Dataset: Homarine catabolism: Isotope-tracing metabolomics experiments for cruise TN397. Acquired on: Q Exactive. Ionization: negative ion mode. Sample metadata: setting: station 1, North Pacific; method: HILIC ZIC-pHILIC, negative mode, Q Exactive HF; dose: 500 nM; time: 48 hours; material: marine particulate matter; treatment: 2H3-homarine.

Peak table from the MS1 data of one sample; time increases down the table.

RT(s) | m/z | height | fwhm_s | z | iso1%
805 | 227.0576 | 4.4e4 | 20 | - | -
806 | 151.0505 | 7.9e4 | 10 | - | -
806 | 188.0936 | 4.0e4 | 12 | - | -
807 | 214.0800 | 7.2e4 | 25 | - | -
807 | 61.0054 | 6.2e4 | 13 | - | -
808 | 103.0025 | 4.3e5 | 10 | - | -
808 | 172.0509 | 4.1e4 | 7 | - | -
809 | 61.0368 | 6.5e4 | 19 | - | -
809 | 94.9631 | 4.6e4 | 6 | - | -
809 | 94.9559 | 4.5e4 | 31 | - | -
809 | 155.0354 | 4.3e4 | 8 | - | -
810 | 110.0430 | 1.1e5 | 10 | - | -
810 | 120.0192 | 9.6e4 | 11 | - | -
810 | 179.0568 | 6.7e4 | 9 | - | -
810 | 157.0113 | 5.5e4 | 24 | - | -
810 | 196.0624 | 4.8e4 | 15 | - | -
810 | 149.0540 | 4.2e4 | 7 | - | -
811 | 131.0354 | 3.8e5 | 45 | - | -
811 | 122.0713 | 4.8e4 | 9 | - | -
812 | 159.0299 | 4.5e4 | 14 | - | -
814 | 140.9646 | 1.1e5 | 30 | - | -
814 | 61.0270 | 1.0e5 | 11 | - | -
814 | 208.9496 | 4.1e4 | 6 | - | -
815 | 228.0696 | 4.9e4 | 26 | - | -
815 | 152.9855 | 4.1e4 | 6 | - | -
819 | 79.0289 | 7.4e4 | 46 | - | -
819 | 191.0569 | 5.3e4 | 26 | - | -
820 | 94.0399 | 5.7e4 | 30 | - | -
821 | 115.0291 | 4.6e4 | 17 | - | -
822 | 193.0726 | 4.5e4 | 7 | - | -
822 | 176.0823 | 4.3e4 | 39 | - | -
822 | 200.0574 | 3.8e4 | 8 | - | -
824 | 155.0354 | 4.0e4 | 23 | - | -
825 | 147.0667 | 2.2e5 | 34 | - | -
825 | 139.0504 | 1.1e5 | 19 | - | -
825 | 203.0933 | 6.4e4 | 31 | - | -
825 | 228.0887 | 5.2e4 | 16 | - | -
825 | 124.0584 | 4.5e4 | 7 | - | -
825 | 108.0444 | 4.4e4 | 32 | - | -
825 | 158.0352 | 4.3e4 | 21 | - | -
825 | 164.0651 | 4.1e4 | 13 | - | -
825 | 154.0612 | 4.0e4 | 5 | - | -
826 | 124.0126 | 4.9e4 | 16 | - | -
828 | 239.1058 | 3.9e4 | 23 | - | -
829 | 117.0447 | 4.9e4 | 41 | - | -
830 | 133.0509 | 3.0e5 | 19 | - | -
830 | 61.0018 | 2.9e5 | 5 | - | -
830 | 213.0734 | 8.4e4 | 7 | - | -
830 | 183.0670 | 5.5e4 | 36 | - | -
830 | 158.0715 | 5.1e4 | 29 | - | -
830 | 99.0076 | 4.5e4 | 34 | - | -
831 | 169.0512 | 6.4e4 | 33 | - | -
831 | 178.0615 | 5.7e4 | 29 | - | -
831 | 193.0727 | 5.2e4 | 15 | - | -
831 | 115.0502 | 4.2e4 | 57 | - | -
831 | 129.0910 | 8.2e4 | 14 | - | -
831 | 204.0885 | 5.2e4 | 43 | - | -
831 | 61.0055 | 4.2e4 | 15 | - | -
832 | 115.0057 | 4.2e4 | 16 | - | -
834 | 124.0564 | 3.9e4 | 13 | - | -
835 | 199.0619 | 3.9e4 | 17 | - | -
836 | 148.0620 | 5.4e4 | 27 | - | -
836 | 93.0447 | 5.0e4 | 33 | - | -
836 | 96.0443 | 4.2e4 | 30 | - | -
837 | 179.0564 | 6.0e4 | 28 | - | -
837 | 200.0937 | 5.7e4 | 37 | - | -
837 | 97.0032 | 4.2e4 | 16 | - | -
838 | 122.0349 | 4.2e5 | 37 | - | -
838 | 121.0509 | 3.7e5 | 17 | - | -
838 | 108.0192 | 2.3e5 | 13 | - | -
838 | 134.0714 | 1.1e5 | 37 | - | -
838 | 211.0735 | 5.3e4 | 21 | - | -
838 | 116.0342 | 5.2e4 | 33 | - | -
838 | 143.0354 | 4.6e4 | 26 | - | -
838 | 88.0393 | 4.2e4 | 13 | - | -
838 | 119.0352 | 4.2e4 | 18 | - | -
839 | 76.9868 | 3.4e5 | 6 | - | -
839 | 107.0433 | 3.4e5 | 20 | - | -
839 | 156.0558 | 6.4e4 | 38 | - | -
839 | 146.0544 | 5.7e4 | 45 | - | -
839 | 126.0299 | 4.6e4 | 12 | - | -
839 | 125.0710 | 4.0e4 | 12 | - | -
840 | 95.0603 | 6.9e4 | 11 | - | -
842 | 156.9424 | 5.6e4 | 143 | - | -
844 | 198.9557 | 3.9e4 | 25 | - | -
845 | 191.9750 | 6.5e4 | 59 | - | -
845 | 61.0097 | 5.5e4 | 15 | - | -
846 | 115.0389 | 1.4e5 | 30 | - | -
846 | 206.9520 | 1.2e5 | 58 | - | -
846 | 94.0035 | 5.6e4 | 25 | - | -
846 | 93.0002 | 4.4e4 | 40 | - | -
846 | 203.0933 | 3.9e4 | 19 | - | -
848 | 133.9841 | 1.3e5 | 95 | - | -
849 | 214.0807 | 8.5e4 | 44 | - | -
850 | 200.9859 | 9.2e4 | 12 | - | -
850 | 200.0937 | 4.7e4 | 6 | - | -
850 | 112.0141 | 4.1e4 | 42 | - | -
851 | 122.0349 | 3.0e5 | 25 | - | -
851 | 169.0511 | 4.6e4 | 8 | - | -
852 | 215.0094 | 4.5e4 | 25 | - | -
853 | 137.0459 | 4.8e4 | 17 | - | -
854 | 237.1242 | 5.7e4 | 20 | - | -
855 | 148.9610 | 2.7e5 | 103 | - | -
855 | 259.0226 | 5.7e4 | 19 | - | -
855 | 168.9805 | 5.1e4 | 8 | - | -
855 | 194.9054 | 4.1e4 | 18 | - | -
855 | 134.9809 | 1.4e5 | 75 | - | -
855 | 150.9586 | 4.1e4 | 27 | - | -
856 | 129.0911 | 9.5e4 | 32 | - | -
856 | 99.0076 | 3.9e4 | 15 | - | -
857 | 132.9833 | 4.8e5 | 118 | - | -
857 | 76.9902 | 3.2e5 | 132 | - | -
858 | 61.0019 | 3.3e5 | 6 | - | -
859 | 192.9719 | 7.2e4 | 84 | - | -
859 | 191.0569 | 4.5e4 | 13 | - | -
859 | 135.0302 | 4.4e4 | 9 | - | -
860 | 190.9743 | 1.5e5 | 76 | - | -
860 | 223.0458 | 6.7e4 | 7 | - | -
861 | 61.0270 | 9.2e4 | 12 | - | -
861 | 61.0043 | 7.1e4 | 13 | - | -
861 | 116.0342 | 4.8e4 | 10 | - | -
862 | 228.0696 | 4.6e4 | 34 | - | -
863 | 172.9761 | 8.6e4 | 73 | - | -
863 | 93.0002 | 4.7e4 | 15 | - | -
863 | 103.0389 | 4.2e4 | 25 | - | -
864 | 96.9589 | 2.8e5 | 8 | - | -
864 | 61.0430 | 4.1e4 | 9 | - | -
865 | 75.9934 | 3.0e5 | 138 | - | -
865 | 61.0017 | 2.1e5 | 9 | - | -
866 | 61.0165 | 3.7e5 | 3 | - | -
870 | 95.0239 | 2.3e5 | 18 | - | -
871 | 133.0509 | 2.2e5 | 8 | - | -
873 | 96.7120 | 3.7e5 | 4 | - | -
875 | 124.0556 | 2.6e5 | 4 | - | -
877 | 407.8887 | 4.9e5 | 6 | - | -
877 | 390.8624 | 4.1e5 | 10 | - | -
877 | 84.0080 | 3.7e5 | 25 | - | -
879 | 81.9519 | 3.0e5 | 15 | - | -
881 | 95.9510 | 5.0e5 | 18 | - | -
881 | 97.0296 | 4.5e5 | 10 | - | -
881 | 88.0028 | 3.7e5 | 14 | - | -
881 | 97.9649 | 3.6e5 | 10 | - | -
882 | 61.1154 | 5.3e5 | 32 | - | -
883 | 218.8935 | 4.2e5 | 23 | - | -
883 | 86.0236 | 4.1e5 | 21 | - | -
885 | 191.0190 | 2.9e5 | 12 | - | -
887 | 232.8742 | 4.3e5 | 14 | - | -
889 | 118.9409 | 4.2e5 | 24 | - | -
891 | 89.0232 | 2.7e5 | 13 | - | -
892 | 130.0400 | 4.1e5 | 6 | - | -
892 | 157.0511 | 3.9e5 | 6 | - | -
892 | 122.0349 | 3.7e5 | 7 | - | -
892 | 107.0433 | 3.6e5 | 5 | - | -
892 | 163.0617 | 3.5e5 | 3 | - | -
892 | 110.0348 | 3.5e5 | 6 | - | -
892 | 124.0505 | 3.2e5 | 10 | - | -
893 | 66.0085 | 5.0e5 | 5 | - | -
893 | 131.0353 | 4.5e5 | 4 | - | -
893 | 76.9868 | 2.6e5 | 12 | - | -
893 | 76.9688 | 2.5e5 | 19 | - | -
893 | 95.9790 | 2.1e5 | 62 | - | -
893 | 255.2330 | 1.8e5 | 15 | - | -
893 | 186.0778 | 1.6e5 | 9 | - | -
893 | 138.9367 | 3.8e5 | 18 | - | -
893 | 143.1068 | 2.1e5 | 12 | - | -
894 | 61.0015 | 4.5e5 | 8 | - | -
894 | 87.0075 | 1.7e5 | 77 | - | -
895 | 137.9398 | 3.2e5 | 24 | - | -
898 | 73.0283 | 2.7e5 | 78 | - | -
898 | 154.9647 | 2.0e5 | 9 | - | -
902 | 61.0043 | 7.6e4 | 17 | - | -
903 | 141.0005 | 9.1e4 | 22 | - | -
904 | 184.9756 | 1.2e5 | 6 | - | -
905 | 256.8766 | 5.6e4 | 12 | - | -
905 | 111.0077 | 4.1e4 | 5 | - | -
908 | 122.0348 | 2.3e5 | 5 | - | -
909 | 76.9902 | 2.9e5 | 16 | - | -
910 | 68.0242 | 4.7e4 | 10 | - | -
910 | 99.0076 | 3.9e4 | 23 | - | -
912 | 112.9981 | 1.3e5 | 57 | - | -
912 | 214.0812 | 8.5e4 | 7 | - | -
912 | 103.9977 | 3.9e4 | 5 | - | -
913 | 211.9115 | 5.9e4 | 11 | - | -
913 | 130.9646 | 4.9e4 | 12 | - | -
913 | 208.9243 | 4.8e4 | 9 | - | -
913 | 61.9695 | 4.2e4 | 8 | - | -
914 | 128.9669 | 2.9e5 | 14 | - | -
914 | 186.9579 | 6.0e4 | 12 | - | -
914 | 212.2355 | 5.6e4 | 9 | - | -
914 | 171.1383 | 4.9e4 | 36 | - | -
915 | 61.9981 | 8.3e4 | 7 | - | -
916 | 213.0735 | 9.2e4 | 13 | - | -
916 | 93.0194 | 4.2e4 | 20 | - | -
917 | 166.0535 | 1.6e5 | 93 | - | -
917 | 162.0777 | 4.9e4 | 17 | - | -
917 | 129.9678 | 3.9e4 | 11 | - | -
919 | 112.0141 | 5.4e4 | 51 | - | -
919 | 176.9318 | 5.3e4 | 20 | - | -
920 | 160.0621 | 4.3e4 | 13 | - | -
920 | 103.0389 | 4.0e4 | 25 | - | -
923 | 252.9211 | 4.7e4 | 34 | - | -
926 | 189.0403 | 4.0e4 | 15 | - | -
927 | 214.0807 | 8.9e4 | 37 | - | -
929 | 129.0183 | 4.8e4 | 8 | - | -
929 | 158.0157 | 4.1e4 | 64 | - | -
929 | 150.9585 | 3.9e4 | 28 | - | -
931 | 68.0242 | 4.1e4 | 6 | - | -
932 | 173.0084 | 5.4e4 | 14 | - | -
932 | 178.0615 | 5.2e4 | 15 | - | -
932 | 205.0725 | 4.6e4 | 8 | - | -
932 | 193.0726 | 4.4e4 | 26 | - | -
932 | 228.0886 | 4.3e4 | 8 | - | -
933 | 122.0348 | 3.8e5 | 17 | - | -
933 | 124.0505 | 2.0e5 | 12 | - | -
933 | 194.9300 | 7.6e4 | 37 | - | -
933 | 107.0369 | 6.3e4 | 7 | - | -
933 | 142.0401 | 5.3e4 | 12 | - | -
933 | 79.0289 | 5.0e4 | 25 | - | -
933 | 191.0568 | 4.5e4 | 7 | - | -
934 | 116.0342 | 4.9e4 | 33 | - | -
934 | 210.0782 | 4.4e4 | 6 | - | -
935 | 141.0295 | 4.3e4 | 14 | - | -
936 | 172.9572 | 4.4e4 | 45 | - | -
937 | 115.0290 | 4.9e4 | 16 | - | -
938 | 175.0241 | 2.4e5 | 10 | - | -
940 | 124.0505 | 2.1e5 | 5 | - | -
941 | 237.8709 | 5.1e4 | 22 | - | -
942 | 234.8720 | 4.1e4 | 20 | - | -
944 | 61.9981 | 1.0e5 | 22 | - | -
944 | 99.0076 | 4.6e4 | 29 | - | -
945 | 122.0713 | 4.1e4 | 9 | - | -
946 | 116.9274 | 3.7e5 | 13 | - | -
948 | 256.9464 | 4.0e4 | 16 | - | -
949 | 240.8707 | 7.5e4 | 18 | - | -
949 | 230.1047 | 4.5e4 | 8 | - | -
949 | 61.0174 | 4.1e5 | 9 | - | -
949 | 211.9121 | 4.0e4 | 6 | - | -
952 | 122.0348 | 3.9e5 | 6 | - | -
952 | 191.0568 | 5.8e4 | 10 | - | -
952 | 238.8698 | 5.2e4 | 29 | - | -
952 | 80.0242 | 4.3e4 | 5 | - | -
953 | 151.0616 | 5.3e4 | 42 | - | -
953 | 144.9745 | 4.7e4 | 26 | - | -
954 | 61.0045 | 6.0e4 | 26 | - | -
954 | 137.0539 | 4.1e4 | 7 | - | -
955 | 93.0276 | 3.8e4 | 13 | - | -
957 | 61.0009 | 4.5e5 | 9 | - | -
958 | 237.1242 | 4.5e4 | 59 | - | -
958 | 156.9422 | 4.2e4 | 26 | - | -
958 | 283.6371 | 3.8e4 | 9 | - | -
959 | 133.9841 | 1.5e5 | 54 | - | -
960 | 171.1382 | 4.6e4 | 32 | - | -
961 | 61.0368 | 7.1e4 | 30 | - | -
961 | 176.0822 | 5.3e4 | 55 | - | -
963 | 105.0447 | 5.2e5 | 49 | - | -
963 | 122.0349 | 4.8e5 | 27 | 1 | 8
963 | 107.0239 | 3.9e5 | 8 | - | -
963 | 76.9868 | 3.8e5 | 8 | - | -
963 | 99.0188 | 2.9e5 | 53 | - | -
963 | 108.0192 | 2.9e5 | 26 | - | -
963 | 184.0623 | 9.7e4 | 13 | - | -
963 | 205.0726 | 5.9e4 | 24 | - | -
963 | 177.0410 | 5.5e4 | 7 | - | -
963 | 196.0624 | 5.0e4 | 26 | - | -
963 | 232.0838 | 5.0e4 | 11 | - | -
963 | 131.0433 | 4.6e4 | 11 | - | -
963 | 155.0354 | 4.2e4 | 62 | - | -
963 | 230.1046 | 4.2e4 | 6 | - | -
963 | 165.0406 | 4.2e4 | 32 | - | -
963 | 204.0886 | 4.1e4 | 30 | - | -
963 | 239.1057 | 4.1e4 | 37 | - | -
963 | 81.0446 | 5.5e5 | 37 | - | -
963 | 61.0359 | 9.3e4 | 39 | - | -
963 | 143.0353 | 6.0e4 | 31 | - | -
964 | 116.0243 | 1.4e5 | 30 | - | -
964 | 199.0619 | 4.6e4 | 8 | - | -
964 | 200.0572 | 4.1e4 | 15 | - | -
964 | 164.0651 | 4.1e4 | 25 | - | -
965 | 61.0271 | 8.5e4 | 35 | - | -
965 | 156.0558 | 7.1e4 | 25 | - | -
965 | 115.0502 | 6.0e4 | 36 | - | -
965 | 159.0302 | 5.2e4 | 31 | - | -
965 | 126.0298 | 5.0e4 | 43 | - | -
965 | 96.0192 | 4.6e4 | 36 | - | -
965 | 203.0569 | 3.9e4 | 8 | - | -
966 | 144.0557 | 1.6e5 | 25 | - | -
966 | 183.0670 | 6.8e4 | 29 | - | -
966 | 188.0572 | 6.4e4 | 24 | - | -
966 | 119.0352 | 5.2e4 | 22 | - | -
966 | 188.0934 | 4.1e4 | 14 | - | -
966 | 170.0463 | 3.9e4 | 10 | - | -
967 | 191.0932 | 7.3e4 | 16 | - | -
967 | 94.0399 | 6.2e4 | 18 | - | -
967 | 118.0036 | 4.9e4 | 35 | - | -
967 | 93.0275 | 4.2e4 | 26 | - | -
969 | 117.0198 | 7.6e4 | 23 | - | -
969 | 83.9929 | 4.9e4 | 30 | - | -
970 | 97.0395 | 3.4e5 | 68 | - | -
970 | 108.0385 | 9.1e4 | 47 | - | -
970 | 93.0446 | 6.2e4 | 34 | - | -
970 | 148.0619 | 5.3e4 | 21 | - | -
970 | 96.0443 | 3.9e4 | 18 | - | -
970 | 93.0193 | 3.8e4 | 7 | - | -
971 | 124.0505 | 3.5e5 | 86 | - | -
971 | 94.0035 | 1.2e5 | 14 | - | -
971 | 200.0937 | 7.8e4 | 31 | - | -
971 | 146.0543 | 7.7e4 | 7 | - | -
971 | 213.0885 | 6.4e4 | 10 | - | -
971 | 66.0165 | 5.3e4 | 12 | - | -
971 | 135.0190 | 4.8e4 | 16 | - | -
971 | 117.0447 | 4.7e4 | 21 | - | -
971 | 180.0772 | 4.4e4 | 12 | - | -
971 | 132.0386 | 4.1e4 | 10 | - | -
972 | 191.0193 | 4.7e4 | 14 | - | -
972 | 149.0540 | 4.5e4 | 55 | - | -
972 | 112.0504 | 4.4e4 | 18 | - | -
973 | 114.0185 | 1.6e5 | 63 | - | -
973 | 135.0302 | 9.6e4 | 17 | - | -
973 | 107.0368 | 6.5e4 | 7 | - | -
973 | 99.0552 | 4.1e4 | 19 | - | -
974 | 61.0270 | 8.4e4 | 19 | - | -
974 | 97.0032 | 4.9e4 | 44 | - | -
974 | 125.0710 | 4.8e4 | 14 | - | -
974 | 137.0539 | 4.7e4 | 12 | - | -
974 | 141.0659 | 4.2e4 | 8 | - | -
974 | 177.0410 | 4.0e4 | 9 | - | -
975 | 93.0002 | 4.5e4 | 83 | - | -
976 | 158.0715 | 5.5e4 | 64 | - | -
977 | 168.0770 | 3.8e4 | 19 | - | -
978 | 204.0885 | 5.6e4 | 9 | - | -
978 | 156.9422 | 5.1e4 | 35 | - | -
978 | 85.0031 | 4.9e4 | 6 | - | -
978 | 115.0057 | 4.2e4 | 31 | - | -
978 | 97.9720 | 4.2e4 | 19 | - | -
979 | 61.0006 | 5.1e5 | 18 | - | -
979 | 141.0295 | 4.5e4 | 10 | - | -
982 | 61.0360 | 8.4e4 | 30 | - | -
982 | 136.8907 | 4.0e4 | 9 | - | -
983 | 61.0174 | 4.6e5 | 7 | - | -
983 | 138.0663 | 2.4e5 | 38 | - | -
983 | 107.0368 | 6.1e4 | 15 | - | -
983 | 85.0395 | 5.6e4 | 59 | - | -
983 | 158.0351 | 5.1e4 | 49 | - | -
983 | 176.0458 | 4.9e4 | 21 | - | -
983 | 132.0386 | 4.8e4 | 12 | - | -
985 | 149.9617 | 4.3e4 | 32 | - | -
987 | 99.9246 | 6.2e4 | 42 | - | -
989 | 61.0268 | 7.5e4 | 20 | - | -
989 | 176.0571 | 3.9e4 | 21 | - | -
990 | 207.9528 | 4.6e4 | 25 | - | -
990 | 208.9495 | 4.6e4 | 14 | - | -
991 | 200.0573 | 5.0e4 | 17 | - | -
991 | 204.0885 | 4.5e4 | 32 | - | -
991 | 117.0910 | 4.5e4 | 48 | - | -
991 | 222.9295 | 4.1e4 | 19 | - | -
991 | 198.9556 | 4.0e4 | 11 | - | -
992 | 136.8906 | 4.8e4 | 6 | - | -
993 | 66.0085 | 5.4e5 | 4 | - | -
993 | 122.0348 | 5.3e5 | 15 | - | -
993 | 107.0239 | 4.0e5 | 82 | - | -
993 | 104.0243 | 1.1e5 | 4 | - | -
993 | 117.0197 | 7.6e4 | 15 | - | -
993 | 116.0342 | 7.1e4 | 12 | - | -
993 | 132.0193 | 6.3e4 | 7 | - | -
993 | 80.0241 | 5.5e4 | 7 | - | -
993 | 96.0443 | 4.5e4 | 11 | - | -
993 | 165.0405 | 3.8e4 | 13 | - | -
994 | 214.0811 | 7.6e4 | 11 | - | -
994 | 123.0302 | 4.5e4 | 15 | - | -
994 | 121.0589 | 4.1e4 | 12 | - | -
996 | 102.9875 | 4.4e4 | 17 | - | -
997 | 256.9465 | 4.2e4 | 11 | - | -
998 | 94.9918 | 5.5e4 | 8 | - | -
999 | 61.0043 | 9.3e4 | 25 | - | -
1001 | 133.9841 | 1.4e5 | 32 | - | -
1001 | 143.0353 | 5.9e4 | 23 | - | -
1001 | 83.9929 | 5.6e4 | 43 | - | -
1001 | 205.0725 | 4.7e4 | 24 | - | -
1001 | 112.0141 | 4.4e4 | 40 | - | -
1002 | 225.0890 | 7.9e4 | 31 | - | -
1002 | 174.0778 | 7.1e4 | 13 | - | -
1002 | 115.0502 | 6.1e4 | 24 | - | -
1002 | 93.0446 | 5.1e4 | 15 | - | -
1002 | 122.0712 | 4.7e4 | 14 | - | -
1002 | 96.0192 | 4.2e4 | 17 | - | -
1002 | 112.0504 | 4.1e4 | 30 | - | -
1002 | 199.0619 | 4.0e4 | 22 | - | -
1002 | 149.0347 | 4.0e4 | 13 | - | -
1002 | 164.0651 | 3.9e4 | 7 | - | -
1002 | 61.0268 | 7.5e4 | 12 | - | -
1003 | 92.0323 | 9.5e4 | 37 | - | -
1003 | 200.0937 | 6.6e4 | 9 | - | -
1003 | 148.0620 | 4.7e4 | 8 | - | -
1003 | 125.0709 | 4.1e4 | 15 | - | -
1004 | 203.0569 | 4.1e4 | 8 | - | -
1006 | 135.0190 | 4.5e4 | 27 | - | -
1007 | 93.0446 | 4.0e4 | 7 | - | -
1009 | 222.9293 | 3.9e4 | 18 | - | -
1010 | 93.0002 | 5.8e4 | 38 | - | -
1010 | 92.0129 | 4.0e4 | 18 | - | -
